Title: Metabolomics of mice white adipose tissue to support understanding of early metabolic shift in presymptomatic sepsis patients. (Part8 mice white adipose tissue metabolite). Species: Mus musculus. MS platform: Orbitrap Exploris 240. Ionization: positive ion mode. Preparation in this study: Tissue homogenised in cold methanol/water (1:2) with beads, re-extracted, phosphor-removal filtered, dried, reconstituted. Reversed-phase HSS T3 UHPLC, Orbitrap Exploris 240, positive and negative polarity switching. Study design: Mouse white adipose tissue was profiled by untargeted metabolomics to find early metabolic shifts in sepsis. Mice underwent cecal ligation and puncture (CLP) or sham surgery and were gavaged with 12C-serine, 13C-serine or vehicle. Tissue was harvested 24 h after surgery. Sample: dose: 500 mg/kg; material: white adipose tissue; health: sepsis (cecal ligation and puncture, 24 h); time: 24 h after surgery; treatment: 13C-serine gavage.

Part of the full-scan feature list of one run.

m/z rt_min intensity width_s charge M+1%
264.055 7.83 1.3e6 3 - -
207.032 7.83 1.1e6 3 - -
265.053 7.83 1.0e6 3 - -
235.133 7.83 7.3e5 9 - -
239.059 7.83 7.2e5 3 - -
215.164 7.84 5.2e5 5 - -
241.141 7.84 4.7e5 3 - -
240.196 7.84 4.6e5 3 - -
183.138 7.84 3.2e5 15 - -
85.065 7.84 1.6e5 48 - -
265.104 7.85 1.1e6 3 - -
170.154 7.85 8.8e5 3 - -
237.157 7.85 6.3e5 3 - -
237.147 7.85 4.3e5 6 - -
201.148 7.85 3.6e5 3 - -
100.076 7.85 2.9e5 7 - -
317.244 7.86 8.0e5 3 - -
308.171 7.86 6.4e5 4 - -
102.091 7.86 3.8e5 3 - -
137.132 7.86 3.1e5 4 - -
185.154 7.86 2.6e5 4 - -
153.127 7.87 2.7e5 7 - -
281.174 7.87 2.0e5 16 - -
348.990 7.88 6.5e5 3 - -
350.987 7.88 6.1e5 3 - -
254.994 7.88 6.0e5 3 - -
98.984 7.88 5.9e5 3 - -
176.989 7.88 5.2e5 3 - -
358.050 7.88 2.2e5 3 - -
116.107 7.88 2.0e5 57 - -
212.164 7.88 1.8e5 6 - -
534.255 7.90 1.1e6 3 - -
392.228 7.90 5.6e5 3 - -
264.873 7.90 2.4e5 60 - -
357.049 7.90 2.0e5 5 - -
244.206 7.91 4.4e5 3 - -
207.174 7.91 2.1e5 9 - -
223.117 7.91 1.7e5 53 - -
308.185 7.92 4.0e5 3 - -
415.212 7.92 2.7e5 3 - -
253.143 7.92 1.8e5 5 - -
197.154 7.93 3.6e5 16 - -
179.143 7.93 1.7e5 11 - -
202.180 7.94 7.6e5 3 - -
242.211 7.94 4.6e5 4 - -
210.185 7.94 2.2e5 3 - -
620.291 7.95 7.8e5 3 - -
181.159 7.95 1.6e5 6 - -
283.190 7.96 2.0e5 4 - -
396.274 7.97 3.5e5 3 - -
311.185 7.97 2.6e5 3 - -
74.060 7.97 2.0e5 56 - -
183.174 7.97 1.8e5 31 - -
81.070 7.98 1.3e6 3 - -
139.148 7.98 1.2e6 3 - -
97.101 7.98 5.8e5 3 - -
309.204 7.98 5.2e5 5 - -
277.179 7.98 3.8e5 4 - -
187.148 7.98 3.1e5 4 - -
205.159 7.98 2.9e5 5 - -
340.348 7.98 2.8e5 20 - -
782.484 7.98 2.4e5 5 - -
135.080 7.98 2.1e5 3 - -
179.107 7.98 1.9e5 11 - -
427.317 7.99 3.6e5 3 - -
376.298 8.01 5.0e5 20 - -
213.149 8.01 3.6e5 8 - -
521.657 8.01 2.7e5 9 - -
213.185 8.01 2.1e5 18 - -
209.154 8.02 1.5e6 3 - -
225.196 8.02 1.3e6 3 - -
228.269 8.02 8.9e5 3 - -
314.850 8.02 3.6e5 79 - -
267.195 8.02 3.0e5 18 - -
285.206 8.02 2.9e5 5 - -
223.169 8.02 2.8e5 24 - -
307.188 8.02 2.3e5 3 - -
139.112 8.02 1.7e5 5 - -
295.190 8.03 5.6e5 3 - -
318.281 8.03 3.9e5 3 - -
369.384 8.03 2.9e5 18 - -
297.242 8.03 2.6e5 5 - -
241.144 8.03 2.3e5 3 - -
372.244 8.03 2.2e5 59 - -
339.214 8.03 1.9e5 4 - -
198.185 8.04 1.1e6 3 - -
299.062 8.04 6.2e5 11 - -
446.239 8.04 3.3e5 3 - -
313.077 8.04 3.1e5 7 - -
969.525 8.04 2.0e5 5 - -
297.046 8.04 1.9e5 9 - -
500.379 8.05 4.9e5 5 - -
269.211 8.05 4.7e5 3 - -
269.174 8.05 2.4e5 24 - -
521.992 8.06 2.1e5 14 - -
969.275 8.06 1.9e5 4 2 124
288.290 8.07 1.0e6 6 1 19
227.201 8.07 7.4e5 4 - -
384.275 8.07 4.4e5 5 - -
319.175 8.07 3.6e5 3 - -
210.185 8.07 3.2e5 3 - -
341.305 8.07 2.8e5 14 - -
196.170 8.07 2.0e5 60 - -
450.825 8.07 1.6e5 58 - -
119.086 8.08 1.1e6 3 - -
437.194 8.08 1.1e6 3 - -
302.269 8.08 1.1e6 3 - -
446.254 8.08 1.0e6 3 - -
381.298 8.08 9.1e5 12 1 24
460.270 8.08 6.6e5 3 - -
281.138 8.08 5.0e5 3 - -
359.316 8.08 4.8e5 13 - -
488.301 8.08 4.5e5 3 - -
184.170 8.08 3.9e5 3 - -
173.154 8.08 3.8e5 5 - -
453.168 8.08 3.6e5 3 - -
397.201 8.08 3.4e5 3 - -
548.322 8.08 3.3e5 3 - -
511.280 8.08 3.1e5 3 - -
295.118 8.08 2.9e5 3 - -
271.188 8.08 2.7e5 5 - -
115.112 8.08 2.0e5 5 - -
217.106 8.08 1.7e5 44 - -
117.091 8.08 1.7e5 9 - -
219.138 8.09 6.3e5 5 - -
254.211 8.10 3.9e5 6 - -
272.222 8.10 2.8e5 3 - -
230.248 8.11 7.7e5 3 - -
214.253 8.11 6.0e5 4 - -
225.128 8.13 5.6e5 3 - -
357.049 8.13 2.8e5 3 - -
283.188 8.13 2.8e5 3 - -
167.091 8.13 2.2e5 56 - -
129.055 8.14 7.8e5 3 - -
189.112 8.14 7.1e5 3 - -
430.347 8.14 5.8e5 3 - -
253.180 8.14 4.2e5 7 - -
143.070 8.14 4.0e5 3 - -
331.217 8.14 3.2e5 3 - -
318.068 8.14 2.8e5 3 - -
111.044 8.14 2.7e5 3 - -
377.300 8.14 2.4e5 5 - -
203.128 8.14 2.1e5 23 - -
781.981 8.14 1.7e5 14 - -
209.154 8.15 1.4e6 4 1 16
249.146 8.15 7.4e5 3 - -
706.328 8.15 3.9e5 3 - -
135.117 8.15 3.7e5 4 - -
177.127 8.15 3.4e5 5 - -
253.141 8.15 3.1e5 5 - -
200.237 8.15 3.0e5 3 - -
226.217 8.15 1.9e5 3 - -
97.065 8.15 1.6e5 5 - -
278.209 8.16 1.5e6 3 1 16
221.117 8.16 1.4e6 3 - -
277.180 8.16 1.1e6 3 - -
310.235 8.16 6.8e5 3 - -
294.206 8.16 4.0e5 3 - -
149.060 8.16 2.9e5 3 - -
219.174 8.16 2.8e5 9 - -
153.127 8.16 2.7e5 4 - -
149.132 8.16 2.2e5 5 - -
135.080 8.16 2.0e5 6 - -
191.143 8.17 1.1e6 3 - -
290.269 8.17 1.1e6 3 - -
221.190 8.17 1.9e5 4 - -
239.200 8.17 1.7e5 14 - -
387.193 8.18 3.6e5 3 - -
87.077 8.18 2.4e5 39 - -
182.009 8.18 2.2e5 3 - -
278.888 8.18 1.6e5 57 - -
438.262 8.21 3.8e5 3 - -
252.172 8.21 3.4e5 3 - -
347.125 8.22 1.0e6 5 1 25
311.128 8.22 5.7e5 3 - -
223.075 8.22 3.3e5 3 - -
358.222 8.22 2.4e5 3 - -
451.353 8.22 2.2e5 3 - -
356.186 8.22 2.2e5 5 - -
363.099 8.22 1.9e5 4 - -
230.248 8.23 5.3e5 3 - -
217.163 8.23 1.8e5 9 - -
149.023 8.25 1.3e6 5 - -
177.055 8.25 7.3e5 3 - -
237.079 8.25 5.5e5 5 - -
163.039 8.25 4.3e5 5 - -
251.128 8.25 4.2e5 3 - -
129.127 8.25 4.0e5 3 - -
239.162 8.26 9.0e5 4 - -
263.081 8.26 4.4e5 4 - -
623.388 8.27 9.7e5 3 - -
111.117 8.27 8.4e5 5 - -
304.300 8.27 8.3e5 3 - -
229.143 8.27 5.8e5 3 - -
498.259 8.27 3.4e5 3 - -
342.170 8.27 2.8e5 3 - -
343.209 8.27 2.2e5 3 - -
535.335 8.28 1.5e6 3 2 64
491.309 8.28 1.3e6 3 - -
513.824 8.28 8.0e5 3 - -
466.293 8.28 7.8e5 3 1 29
225.043 8.28 5.6e5 3 - -
281.051 8.28 5.3e5 3 - -
469.798 8.28 5.2e5 3 - -
452.870 8.28 2.7e5 3 - -
353.049 8.28 2.7e5 3 - -
298.082 8.29 1.5e6 3 - -
288.290 8.29 1.5e6 3 - -
288.253 8.29 1.2e6 3 1 15
299.078 8.29 9.5e5 3 - -
447.283 8.29 6.5e5 3 2 53
346.135 8.29 5.6e5 3 - -
430.888 8.29 5.0e5 3 - -
788.480 8.29 4.7e5 3 - -
432.885 8.29 4.1e5 3 - -
425.270 8.29 4.0e5 3 - -
300.061 8.29 4.0e5 3 - -
428.891 8.29 2.4e5 3 - -
290.209 8.29 2.0e5 5 - -
268.227 8.30 8.4e5 3 - -
700.427 8.30 5.2e5 3 - -
744.453 8.30 5.1e5 3 - -
656.401 8.30 4.5e5 3 1 35
424.246 8.30 4.4e5 3 - -
243.195 8.30 2.0e5 10 - -
325.201 8.32 6.1e5 4 - -
711.440 8.32 3.0e5 7 - -
645.401 8.33 1.2e6 3 2 66
667.414 8.33 7.1e5 4 2 88
689.427 8.33 5.0e5 4 2 64
185.154 8.33 4.2e5 3 - -
567.364 8.33 3.9e5 4 - -
167.143 8.33 3.2e5 4 - -
279.195 8.33 2.9e5 3 - -
267.157 8.33 2.4e5 4 - -
149.132 8.33 2.3e5 5 - -
209.190 8.34 1.3e6 3 - -
191.179 8.34 1.2e6 3 - -
249.183 8.34 1.1e6 3 - -
135.117 8.34 5.7e5 3 - -
337.271 8.34 3.7e5 11 - -
107.085 8.34 1.9e5 30 - -
121.101 8.34 1.7e5 6 - -
310.201 8.36 6.8e5 3 - -
153.127 8.36 4.9e5 3 - -
237.185 8.36 2.8e5 7 - -
315.157 8.36 2.6e5 3 - -
348.217 8.36 2.1e5 3 - -
294.206 8.37 9.8e5 3 - -
272.258 8.37 7.5e5 3 - -
221.117 8.37 4.9e5 3 - -
920.558 8.37 4.9e5 3 - -
964.585 8.37 3.1e5 3 - -
307.248 8.37 3.0e5 5 - -
460.781 8.37 2.1e5 16 - -
788.479 8.38 1.6e6 3 1 47
425.270 8.38 1.3e6 3 2 50
832.505 8.38 1.2e6 3 1 44
876.531 8.38 8.2e5 3 1 39
403.257 8.38 6.1e5 3 2 56
392.243 8.38 2.7e5 3 - -
157.086 8.38 2.2e5 4 - -
416.756 8.38 1.8e5 3 - -
231.159 8.39 1.5e6 3 1 15
175.096 8.39 7.6e5 3 - -
297.204 8.39 5.6e5 61 - -
101.023 8.39 5.0e5 3 - -
211.169 8.39 4.6e5 9 - -
119.034 8.39 3.9e5 3 - -
269.173 8.39 3.3e5 3 - -
141.102 8.39 1.7e5 57 - -
612.374 8.40 1.5e6 3 1 41
568.348 8.40 1.3e6 3 1 33
524.322 8.40 9.6e5 3 1 29
480.296 8.40 6.0e5 3 - -
682.290 8.40 5.3e5 60 - -
440.278 8.40 5.1e5 3 - -
436.269 8.40 4.2e5 3 - -
478.293 8.42 5.7e5 3 - -
367.257 8.42 4.8e5 3 - -
510.320 8.42 1.6e5 3 - -
86.060 8.43 2.4e5 4 - -
183.102 8.44 5.1e5 5 - -
256.191 8.44 4.5e5 3 - -
304.894 8.44 3.8e5 86 - -
476.277 8.44 3.7e5 3 - -
330.227 8.44 3.2e5 3 - -
165.091 8.44 2.6e5 4 - -
296.222 8.44 1.9e5 3 - -
310.201 8.45 7.2e5 3 - -
368.301 8.45 3.9e5 3 - -
265.180 8.45 2.4e5 4 - -
205.159 8.45 1.9e5 4 - -
198.185 8.46 3.9e5 4 - -
301.248 8.48 6.5e5 3 - -
468.309 8.48 2.8e5 4 - -
289.194 8.48 2.4e5 3 - -
683.293 8.48 1.6e5 52 - -
291.195 8.49 1.1e6 4 1 22
331.188 8.49 7.8e5 4 1 22
165.055 8.49 4.0e5 4 - -
253.143 8.49 3.1e5 5 - -
197.081 8.49 2.7e5 4 - -
450.771 8.49 2.2e5 8 2 48
307.248 8.49 2.1e5 5 - -
365.278 8.50 1.0e6 3 1 26
240.232 8.51 5.6e5 3 - -
186.185 8.51 3.1e5 3 - -
280.248 8.52 7.6e5 3 - -
263.222 8.52 5.1e5 4 - -
357.049 8.52 5.0e5 3 - -
375.060 8.52 3.0e5 3 - -
315.135 8.52 2.9e5 4 - -
512.335 8.52 2.5e5 3 - -
221.117 8.53 1.3e6 4 1 15
238.144 8.53 6.8e5 4 - -
320.243 8.53 3.8e5 6 - -
294.206 8.53 3.8e5 4 - -
392.086 8.53 3.0e5 3 - -
313.237 8.54 1.6e5 7 - -
230.211 8.55 4.0e5 5 - -
253.215 8.56 2.3e5 9 - -
336.931 8.57 1.8e5 58 - -
537.329 8.60 1.6e5 3 - -
235.169 8.62 1.1e6 3 1 18
256.300 8.62 8.3e5 5 1 22
213.185 8.63 1.7e5 18 - -
241.216 8.64 1.7e5 19 - -
247.167 8.65 1.7e5 4 - -
255.122 8.66 1.6e5 3 - -
129.055 8.67 6.8e5 3 - -
267.157 8.67 6.6e5 3 - -
189.112 8.67 5.9e5 4 - -
87.044 8.67 5.7e5 4 - -
101.060 8.67 3.0e5 5 - -
316.321 8.67 1.9e5 5 - -
424.282 8.69 4.4e5 3 - -
189.073 8.70 1.3e6 80 - -
297.242 8.70 5.1e5 3 - -
332.279 8.70 5.0e5 3 - -
337.235 8.70 4.7e5 3 - -
279.232 8.70 4.3e5 3 - -
315.253 8.70 3.5e5 3 - -
256.263 8.70 1.9e5 55 - -
382.295 8.71 4.9e5 4 - -
698.264 8.71 2.2e5 56 1 38
181.159 8.71 1.7e5 4 - -
315.264 8.72 7.4e5 7 1 18
490.293 8.73 2.9e5 3 - -
194.115 8.73 1.8e5 55 - -
267.925 8.73 1.7e5 51 - -
186.185 8.74 2.1e5 5 - -
219.174 8.75 3.1e5 8 - -
288.253 8.75 2.2e5 4 - -
425.775 8.75 1.8e5 9 2 55
212.201 8.76 5.2e5 3 - -
279.204 8.76 3.6e5 3 - -
163.075 8.76 2.9e5 3 - -
466.293 8.76 2.9e5 4 1 42
353.266 8.76 2.9e5 59 - -
161.096 8.77 5.1e5 5 - -
177.127 8.77 2.9e5 4 - -
211.109 8.77 2.5e5 7 - -
193.122 8.77 1.9e5 3 - -
331.284 8.78 2.2e5 56 - -
228.232 8.78 2.0e5 3 - -
130.963 8.79 2.0e5 11 - -
513.244 8.81 9.1e5 3 - -
474.354 8.81 7.2e5 4 - -
457.358 8.81 6.5e5 4 - -
613.169 8.81 5.0e5 4 - -
673.396 8.81 3.5e5 3 - -
452.279 8.81 3.5e5 5 - -
503.290 8.81 3.2e5 5 - -
426.322 8.81 2.6e5 3 - -
681.997 8.81 1.8e5 10 - -
93.628 8.82 1.4e6 3 - -
213.149 8.82 1.1e6 3 - -
93.853 8.82 1.1e6 3 - -
94.180 8.82 1.0e6 3 - -
91.849 8.82 9.7e5 3 - -
824.626 8.82 8.4e5 3 - -
413.320 8.82 8.2e5 4 - -
412.336 8.82 8.0e5 4 1 33
657.427 8.82 7.5e5 3 2 89
843.768 8.82 6.1e5 3 - -
646.436 8.82 5.7e5 3 2 68
107.588 8.82 5.4e5 3 - -
394.303 8.82 4.9e5 3 - -
499.264 8.82 4.9e5 3 - -
427.328 8.82 4.7e5 3 - -
497.272 8.82 4.5e5 3 - -
846.613 8.82 4.1e5 3 - -
530.283 8.82 3.2e5 3 - -
498.257 8.82 3.0e5 4 - -
91.736 8.82 3.0e5 3 - -
807.624 8.82 2.7e5 3 - -
91.961 8.82 2.5e5 3 - -
210.667 8.82 2.4e5 3 - -
128.071 8.82 2.2e5 8 - -
